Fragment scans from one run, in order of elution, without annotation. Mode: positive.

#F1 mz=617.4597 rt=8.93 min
184.0724  1
331.9525  1
351.9618  1
353.9589  1
393.9689  2
413.9781  1
415.9743  1
455.9856  2
457.9828  1
475.9904  2
477.9903  3
540.0078  7
558.0152  3
617.4600  100

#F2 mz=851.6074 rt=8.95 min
184.0725  1
849.5376  1
851.6071  100

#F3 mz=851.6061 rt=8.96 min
184.0725  3
849.5064  2
851.6064  100

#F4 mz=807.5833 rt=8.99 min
184.0723  3
277.2191  1
337.2733  2
351.2516  1
807.5804  100

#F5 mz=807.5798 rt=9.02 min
184.0731  13
337.2733  2
406.3271  2
807.5804  100

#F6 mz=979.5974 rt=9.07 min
337.2727  1
683.3664  2
684.3632  1
699.3517  2
817.5490  1
979.5978  100

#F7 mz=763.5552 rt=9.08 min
184.0729  17
761.5284  2
763.5542  100

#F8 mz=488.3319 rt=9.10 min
333.1927  5
488.3336  100

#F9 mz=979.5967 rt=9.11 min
683.3702  2
699.3572  3
977.5897  13
979.5960  100

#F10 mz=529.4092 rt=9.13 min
529.4079  100

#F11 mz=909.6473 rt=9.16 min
184.0749  2
333.2386  1
909.6483  100

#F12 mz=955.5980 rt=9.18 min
135.1142  6
179.1426  14
259.2047  16
263.2347  6
277.2161  49
278.2179  13
333.2444  11
335.2575  12
337.2739  100
338.2774  23
351.2533  60
352.2587  12
613.4833  97
614.4865  46
615.4905  10
631.4939  7
739.5151  6
775.5321  13

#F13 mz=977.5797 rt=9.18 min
278.2254  1
337.2726  1
338.2774  1
614.4960  1
683.3570  2
684.3659  1
697.3416  3
698.3245  1
815.5282  1
817.5168  1
977.5820  100

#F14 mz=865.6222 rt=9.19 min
184.0742  1
865.6218  100

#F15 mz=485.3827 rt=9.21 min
485.3810  100

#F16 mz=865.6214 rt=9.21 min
865.6226  100

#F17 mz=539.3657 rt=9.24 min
282.2774  14
539.3677  100

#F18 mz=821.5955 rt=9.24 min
184.0734  5
185.0773  1
250.2523  1
637.4914  1
761.4830  1
821.5958  100

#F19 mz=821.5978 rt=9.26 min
184.0735  6
186.0762  1
637.4797  2
761.4823  1
821.5972  100

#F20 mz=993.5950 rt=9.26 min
243.2113  5
245.2258  5
261.2222  10
263.2367  16
279.2314  8
335.2589  5
337.2742  100
338.2781  22
353.2700  6
389.2456  61
390.2481  13
391.2437  17
615.4958  9
651.4756  42
652.4786  17
653.4755  15
654.4774  6
990.5541  4

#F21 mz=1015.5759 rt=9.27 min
337.2724  3
389.2432  2
391.2421  1
653.4651  1
683.3581  2
699.3499  2
700.3622  1
979.5977  28
980.5967  14
981.6012  4
982.6100  2
1011.7150  7
1012.7121  6
1013.7190  2
1015.5720  100

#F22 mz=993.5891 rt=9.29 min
243.2076  7
261.2202  18
263.2382  12
335.2596  10
337.2730  100
338.2756  19
353.2686  15
389.2448  78
390.2497  14
391.2438  21
615.4982  19
651.4754  52
652.4786  23
653.4731  24
654.4722  7
989.5523  17
990.5591  22
991.5564  18

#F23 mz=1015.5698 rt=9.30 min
337.2760  3
347.0879  1
391.2459  2
653.4713  2
683.3607  4
979.5970  35
980.5938  13
981.6057  5
982.6077  2
1011.7205  7
1012.7135  6
1013.7111  3
1015.5744  100

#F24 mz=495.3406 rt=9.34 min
184.0737  5
495.3405  100

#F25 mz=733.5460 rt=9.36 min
304.2645  18
305.2704  1
306.2784  3
313.2759  1
337.2712  1
733.5433  100

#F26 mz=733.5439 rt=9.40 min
304.2634  15
306.2866  1
552.4952  2
733.5439  100

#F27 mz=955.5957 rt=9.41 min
277.2217  8
337.2753  14
338.2805  7
351.2578  8
353.2720  5
585.4190  5
613.4912  11
614.4798  7
615.4935  5
699.3609  5
955.5958  100

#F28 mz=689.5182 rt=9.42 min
184.0772  2
250.2520  3
262.2513  30
263.2533  7
280.2633  3
476.4440  3
488.4452  4
489.4493  3
490.4656  2
506.4559  4
689.5159  100

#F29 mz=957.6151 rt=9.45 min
261.2221  8
263.2355  4
279.2313  23
280.2354  5
335.2584  7
337.2736  100
338.2774  25
339.2813  4
353.2686  43
354.2719  8
615.4980  41
616.5011  17
617.5038  4
633.5082  5
741.5320  4
777.5491  9
778.5528  4
955.5955  4

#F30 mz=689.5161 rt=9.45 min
262.2574  2
686.4526  1
689.5165  100

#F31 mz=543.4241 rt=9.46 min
259.8803  5
423.3069  6
543.4224  100

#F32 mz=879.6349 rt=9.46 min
184.0737  4
262.2553  3
534.4911  2
536.5019  5
537.5046  3
554.5187  2
879.6390  100

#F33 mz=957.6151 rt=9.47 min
243.2117  5
261.2205  8
279.2325  33
280.2356  7
335.2586  11
337.2737  100
338.2766  23
353.2683  48
354.2724  11
615.4985  42
616.5015  16
617.5030  5
633.5093  5
777.5519  9
778.5554  6
953.5821  16
954.5831  20
955.5877  9

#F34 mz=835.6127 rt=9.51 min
184.0739  64
185.0744  4
224.2323  2
236.2370  31
237.2413  5
254.2474  3
264.2686  10
265.2695  2
462.4685  4
474.4678  10
475.4716  2
492.4754  31
493.4803  10
494.4830  4
816.5762  7
817.5935  2
833.5367  3
835.6097  100

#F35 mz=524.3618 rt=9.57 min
524.3627  100

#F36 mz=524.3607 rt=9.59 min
184.0746  3
524.3608  100

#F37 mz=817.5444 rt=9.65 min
184.0729  1
319.2280  1
337.2737  1
499.3268  1
521.3081  9
522.3109  2
523.3146  1
537.3028  5
538.3086  1
817.5432  100

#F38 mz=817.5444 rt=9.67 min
184.0739  2
337.2741  1
457.2324  1
521.3080  6
522.3092  2
537.3035  7
538.3082  2
815.5331  1
817.5442  100

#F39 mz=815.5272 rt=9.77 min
184.0733  9
185.0747  1
317.2117  1
318.2130  1
337.2743  1
338.2784  1
457.2329  1
473.2355  1
509.2009  1
521.3109  7
522.3129  3
523.3209  1
535.2886  7
536.2918  3
537.2970  1
815.5283  100

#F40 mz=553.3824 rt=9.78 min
282.2802  2
536.5011  1
550.6348  1
553.3825  100

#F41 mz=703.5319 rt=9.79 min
184.0739  7
264.2661  3
282.2769  3
522.4876  15
523.4936  5
540.4955  6
703.5336  100

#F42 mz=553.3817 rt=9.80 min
550.6276  2
551.6241  1
553.3818  100

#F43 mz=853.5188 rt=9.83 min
184.0737  11
250.2531  3
251.2581  3
337.2736  3
507.5020  2
521.3068  18
522.3162  4
537.2980  11
538.3040  4
573.2694  2
817.5445  100
818.5448  46
819.5506  17
820.5543  3
849.6275  35
850.6312  33
851.6371  11
853.5195  82

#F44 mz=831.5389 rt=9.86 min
184.0741  11
261.2215  23
263.2367  11
279.2315  12
335.2581  10
337.2740  100
338.2751  29
353.2692  9
389.2455  74
390.2506  20
391.2431  17
392.2444  7
615.4948  9
651.4772  35
652.4789  18
653.4698  12
654.4736  6
829.4993  12

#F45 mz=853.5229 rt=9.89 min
184.0736  14
188.0890  8
237.2192  6
521.3079  9
537.3039  11
547.4695  41
548.4756  18
549.4801  7
793.5527  5
817.5424  100
818.5472  38
819.5485  9
849.6285  10
850.5901  6
850.6408  11
851.6260  4
853.5208  70

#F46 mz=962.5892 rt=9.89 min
339.2893  2
353.2658  1
681.3455  6
682.3496  2
683.3602  5
684.3674  1
799.5330  1
962.5889  100

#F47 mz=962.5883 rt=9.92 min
681.3447  8
682.3485  3
683.3599  6
684.3668  2
799.5275  1
962.5894  100

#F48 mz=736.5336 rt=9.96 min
184.0739  1
306.2817  1
308.2961  1
482.3098  1
736.5339  100

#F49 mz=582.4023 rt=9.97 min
582.4034  100

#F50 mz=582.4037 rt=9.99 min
582.4029  100

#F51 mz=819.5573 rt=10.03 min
184.0728  2
521.3076  7
522.3140  2
523.3237  2
537.3026  5
817.5437  100
819.5557  32

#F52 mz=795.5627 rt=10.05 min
113.0961  4
137.1319  4
147.1162  5
149.1330  4
184.0729  13
243.2108  4
261.2223  11
263.2363  4
279.2316  26
280.2346  5
335.2570  6
337.2741  100
338.2779  22
353.2681  34
354.2719  9
615.4977  27
616.5043  11
617.5035  4

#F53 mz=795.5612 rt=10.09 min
135.1147  5
149.1334  4
184.0736  40
261.2239  9
263.2372  5
279.2323  14
335.2567  4
337.2731  65
338.2722  16
353.2720  25
354.2757  7
615.4966  18
616.5016  7
738.5493  100
739.5482  38
740.5533  8
792.5297  8
793.5317  6

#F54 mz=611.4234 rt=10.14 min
335.2638  1
595.4739  1
611.4247  100

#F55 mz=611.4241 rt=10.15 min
135.1145  1
161.1345  1
261.2213  1
335.2576  2
521.4328  1
595.4761  2
611.4247  100

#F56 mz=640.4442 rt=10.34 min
284.8138  1
640.4441  100

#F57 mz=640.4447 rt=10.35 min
640.4449  100
640.5891  1

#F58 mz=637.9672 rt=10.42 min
479.3713  100

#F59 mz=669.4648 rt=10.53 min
284.8105  3
285.8167  2
505.3921  4
669.4662  100

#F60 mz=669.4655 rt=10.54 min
184.0729  2
284.8145  2
505.3905  3
669.4653  100

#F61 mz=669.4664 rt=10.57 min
173.1525  1
669.4656  100

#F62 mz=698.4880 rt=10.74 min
697.4893  1
698.4872  100
698.9875  83

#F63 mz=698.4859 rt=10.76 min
697.8812  1
698.4853  100
698.8889  1

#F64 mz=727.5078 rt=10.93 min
264.2667  3
727.5069  100

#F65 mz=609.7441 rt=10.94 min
313.2716  11
607.4031  5
607.4866  7
609.7477  100

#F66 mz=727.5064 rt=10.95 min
313.2744  1
533.4139  1
727.5076  100

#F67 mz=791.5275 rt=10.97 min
337.2702  3
338.2750  2
507.2963  2
509.2955  2
511.2872  8
535.2826  14
536.2888  4
601.5308  2
615.4940  6
728.0055  2
789.5487  10
791.5287  100

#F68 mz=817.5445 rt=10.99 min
239.2395  6
535.2878  13
537.3015  7
538.3065  5
641.5258  5
815.5609  4
817.5459  100

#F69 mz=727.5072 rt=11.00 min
173.1528  1
264.2692  3
559.4417  1
725.5417  1
727.5075  100

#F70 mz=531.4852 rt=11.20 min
531.3113  5
531.3805  8
531.4852  100

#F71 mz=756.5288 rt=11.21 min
173.1547  1
637.4837  1
756.5284  100

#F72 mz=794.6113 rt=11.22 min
484.3200  1
794.6110  100

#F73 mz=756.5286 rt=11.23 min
753.6047  1
756.5275  100

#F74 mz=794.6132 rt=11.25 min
794.6118  100

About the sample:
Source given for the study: food metagenome
Instrument: maXis
Material: food
Extract: ethanol-water
Method: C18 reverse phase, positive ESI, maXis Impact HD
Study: GFOP - Food - Plate1-26;28
